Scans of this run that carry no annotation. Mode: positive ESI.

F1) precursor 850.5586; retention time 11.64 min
strong (>30%): 146.9833 158.9644 226.9509 599.5034 644.5919 723.4971 782.5655
medium (5-30%): 158.9272 577.5164 578.5245 600.4873 601.4839 645.5980 724.5068 782.4545 783.5757 784.5776 848.6768

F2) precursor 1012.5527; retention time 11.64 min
strong (>30%): 749.4993 808.5864 809.5860
medium (5-30%): 146.9808 158.9641 226.9239 226.9501 625.5226 626.5050 750.5113 808.4765 810.5063 810.6018 876.5906 1010.7333
weak (<5%): 603.5338 806.5623 811.5729

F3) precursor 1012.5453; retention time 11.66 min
strong (>30%): 146.9813 226.9510 808.5853 809.5861 810.5906
medium (5-30%): 146.9513 158.9645 625.4617 625.5162 626.5198 749.3645 749.5154 750.5140 751.5100 811.5656 811.6149 876.5767 1010.7377

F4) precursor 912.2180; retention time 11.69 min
strong (>30%): 167.0554 225.0415 226.9495 239.0945 241.0898 299.0530 301.0563 355.0688 356.0688 357.0664 359.0307 361.0239 429.0872 431.0863 912.2102
medium (5-30%): 240.0956 300.0647 360.0290

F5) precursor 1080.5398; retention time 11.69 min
strong (>30%): 226.9545 808.5776 809.5883
medium (5-30%): 146.9532 146.9817 362.9297 421.2259 625.5174 749.4691 749.5176 750.5146 808.4557 810.5804 1012.7300 1014.6898 1014.7573 1015.7427 1016.7195

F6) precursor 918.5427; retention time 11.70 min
strong (>30%): 146.9820 158.9634 226.9520 723.4918 782.5698
medium (5-30%): 294.9100 599.4985 600.4974 644.5958 724.4404 724.4915 780.5670 783.5555 784.5983 848.6990 915.1318 915.2198 916.2263

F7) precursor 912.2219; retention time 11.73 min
strong (>30%): 167.0565 225.0428 239.0960 299.0609 300.0656 301.0618 355.0717 356.0673 357.0691 359.0264 361.0305 429.0814 430.0914 431.0880 912.2103
medium (5-30%): 227.0380 358.0682 432.0807

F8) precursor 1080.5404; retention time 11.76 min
strong (>30%): 808.5823 809.5797
medium (5-30%): 146.9816 226.9516 294.9384 603.5164 625.5269 626.5187 749.5020 750.5061 751.5366 782.5905 808.4116 810.5933 876.5363 876.5894 1012.7400 1014.7330

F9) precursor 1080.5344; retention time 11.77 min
strong (>30%): 749.5034 808.5783 809.5853
medium (5-30%): 146.9826 158.9639 226.9532 625.5245 749.4337 750.5228 756.5524 809.4667 810.5234 810.5921 876.5695 1012.7266 1013.7390 1014.7108 1014.7586

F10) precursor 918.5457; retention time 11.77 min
strong (>30%): 146.9827 226.9484 599.4946 723.4949 782.5612 783.5675
medium (5-30%): 146.9438 158.9645 577.5226 578.5189 600.5189 644.5792 724.4847 725.5042 780.5441 782.4778 808.5543 915.2120

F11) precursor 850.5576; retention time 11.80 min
strong (>30%): 146.9819 723.4758 724.4911 782.5638 783.5844
medium (5-30%): 226.9476 575.4926 577.5205 578.5077 599.4971 600.4844 601.5073 645.6328 721.4820 780.5560 782.4677 783.4907 784.5779

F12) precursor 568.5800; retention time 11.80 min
strong (>30%): 568.5833
medium (5-30%): 158.9645 226.9524 282.3134 299.1409 421.2369 454.2651 566.5534
weak (<5%): 241.2697 283.2856 302.2535 321.1487 456.2533 565.5446 566.5075

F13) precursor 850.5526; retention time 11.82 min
strong (>30%): 146.9814 599.4986 782.5649
medium (5-30%): 158.9636 226.9514 577.5124 578.5203 599.4385 600.5018 644.5743 723.4219 723.4979 724.4852 725.4980 781.5588 782.4593 783.5641 784.5828

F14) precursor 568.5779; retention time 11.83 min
strong (>30%): 568.5784
medium (5-30%): 158.9586 226.9537 566.5322
weak (<5%): 173.0824 213.1559 264.2641 282.3205 311.2952 321.1349 421.2274

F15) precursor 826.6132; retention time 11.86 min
strong (>30%): 690.6317 691.6464
medium (5-30%): 146.9818 421.2292 526.2399 542.2675 543.2477 688.5660 688.6241 689.6321 690.4623 690.5371 692.6345 697.4673 756.5364 757.5348 824.5090 824.5998

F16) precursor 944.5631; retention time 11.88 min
strong (>30%): 146.9808 625.5196 749.5087 808.5828 809.5914
medium (5-30%): 164.9860 226.9534 603.4853 603.5322 604.5372 626.5187 627.5299 750.5207 808.4261 810.5115 810.5918 811.6024
weak (<5%): 751.4952

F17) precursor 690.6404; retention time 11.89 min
strong (>30%): 690.6353
medium (5-30%): 184.0699 320.2343 421.2287 422.2426 688.5635 688.6252
weak (<5%): 121.1044 203.0443 225.0438 284.9846 287.0561 301.8759 319.2171 321.1335 570.5235 687.5602

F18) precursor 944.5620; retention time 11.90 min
strong (>30%): 146.9820 625.5175 749.5034 808.5844 809.5922
medium (5-30%): 226.9501 603.5326 604.5170 604.5472 626.5185 627.5166 749.3822 750.5143 751.5106 808.4381 810.5908
weak (<5%): 164.9972 810.5183

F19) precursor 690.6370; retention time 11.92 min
strong (>30%): 690.6306
medium (5-30%): 226.9418 319.1956 421.2240 687.5745 688.6288
weak (<5%): 184.0757 203.0413 300.1594 321.1541 352.0681

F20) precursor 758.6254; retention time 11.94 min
strong (>30%): 184.0732 690.6356
medium (5-30%): 146.9831 185.0790 691.6394
weak (<5%): 124.9993 421.2294 551.5038 573.4896 574.4714 688.6127 689.6167 690.4394 692.6271 697.4737 698.4916 756.5010 756.5593

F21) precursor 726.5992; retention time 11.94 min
strong (>30%): 658.6085 659.6158
medium (5-30%): 164.0118 184.0705 542.4915 545.5182 658.4603 659.4456 659.4933 660.6213 666.4853 669.4804 685.4000 685.4457
weak (<5%): 421.2078 544.5179 660.5242 668.4771

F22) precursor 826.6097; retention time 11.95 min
strong (>30%): 690.6417 691.6429
medium (5-30%): 146.9777 184.0747 526.2601 542.2552 688.6257 691.5504 692.6339 697.4800 756.5806 762.4937
weak (<5%): 421.2310 543.2520 782.5422 809.6102 824.4550 824.5040

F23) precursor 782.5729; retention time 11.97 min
strong (>30%): 146.9822 184.0743
medium (5-30%): 577.5231 599.4982 600.5072 723.5014 782.5699
weak (<5%): 467.2477 578.5201 597.4866 598.4886 601.5015 646.5681 716.6509 721.4958 724.5010 725.4976 780.5549

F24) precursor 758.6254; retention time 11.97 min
strong (>30%): 184.0735 690.6414
medium (5-30%): 146.9823 691.6406 692.6495
weak (<5%): 185.0495 185.0762 421.2286 551.4988 552.5152 573.4873 574.4895 688.6229 689.6105 690.4456 697.4796 698.4904 756.5560

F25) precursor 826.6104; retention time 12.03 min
strong (>30%): 690.6377 691.6297
medium (5-30%): 146.9818 691.5296 692.6353
weak (<5%): 184.0787 421.2460 526.2529 542.2636 543.2564 551.5031 573.4714 574.4924 688.6227 692.5826 756.5609 757.5436 824.5233

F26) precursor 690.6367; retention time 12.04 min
strong (>30%): 690.6404
medium (5-30%): 421.2358 688.5526 688.6259
weak (<5%): 119.0876 311.2693 319.2326 321.1526 329.2269 421.1434 687.5756

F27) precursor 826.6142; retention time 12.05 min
strong (>30%): 690.6413 691.6414
medium (5-30%): 146.9771 542.2465 692.6392 824.5123
weak (<5%): 184.0708 421.2323 543.2465 543.2739 573.4722 688.5864 688.6296 689.6094 690.4584 691.5032 692.5427 698.4596

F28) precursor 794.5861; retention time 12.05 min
strong (>30%): 146.9835 184.0734 658.6126 659.6130
medium (5-30%): 165.0031 186.0736 542.2523 599.4967 613.5045 625.5268 658.4731 659.5165 660.6200 668.4628 728.5813 737.5002
weak (<5%): 612.4944 735.5172

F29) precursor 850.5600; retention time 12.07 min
strong (>30%): 146.9802 599.5067 723.4870 782.5151 782.5683 783.5771
medium (5-30%): 158.9669 226.9536 577.5179 578.5234 600.4249 600.5040 646.5557 724.4643 724.5165 780.5254 780.5661 784.5731

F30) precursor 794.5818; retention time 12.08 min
strong (>30%): 146.9818 184.0709 658.6105 659.6210
medium (5-30%): 544.5213 577.5125 591.5458 613.5172 625.5268 626.5286 659.5170 660.5944 660.6357 666.4929 668.5016 725.5380 749.5161 782.5749

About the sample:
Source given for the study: animalia
Acquired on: maXis
Preparation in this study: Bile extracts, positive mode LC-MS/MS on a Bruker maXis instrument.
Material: bile
Method: positive mode LC-MS/MS, maXis
Study: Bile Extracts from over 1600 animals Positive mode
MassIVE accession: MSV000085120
